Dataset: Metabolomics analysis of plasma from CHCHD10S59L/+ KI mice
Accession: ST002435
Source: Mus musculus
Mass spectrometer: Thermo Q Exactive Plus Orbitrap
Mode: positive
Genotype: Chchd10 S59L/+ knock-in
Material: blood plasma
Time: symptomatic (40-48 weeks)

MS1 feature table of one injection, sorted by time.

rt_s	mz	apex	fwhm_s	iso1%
814	158.093	4.2e5	5	-
815	70.066	4.5e5	1	-
816	112.076	5.3e5	2	-
816	60.045	4.7e5	11	-
817	697.030	3.4e5	5	-
818	288.156	1.5e6	4	16
818	353.011	4.9e5	6	-
818	384.179	2.8e5	4	-
818	112.076	5.6e5	2	-
820	371.001	2.6e5	10	-
822	100.076	3.4e5	11	-
826	60.045	4.5e5	1	-
832	138.103	3.7e5	5	-
834	356.148	5.8e5	7	16
834	60.045	4.5e5	16	-
837	110.072	3.3e5	10	-
838	102.092	3.8e5	18	-
840	61.041	5.4e5	29	-
843	72.082	3.7e5	9	-
845	147.113	5.1e5	16	-
849	141.959	3.7e5	7	-
850	149.024	3.3e5	110	-
850	110.080	5.0e5	5	-
851	70.066	3.7e5	3	-
851	97.077	3.6e5	6	-
851	185.056	8.5e5	5	10
853	141.959	3.6e5	20	-
853	420.716	3.1e5	6	49
855	292.016	3.6e5	6	-
856	293.008	1.5e6	6	10
856	332.040	7.6e5	6	11
856	115.087	8.8e5	7	6
856	117.074	3.3e5	12	-
857	70.066	1.1e6	9	5
859	72.082	5.8e5	48	5
859	288.156	1.6e6	5	14
861	61.041	5.9e5	136	-
862	104.071	2.8e5	91	-
863	74.061	5.3e5	41	-
865	572.811	2.6e5	8	-
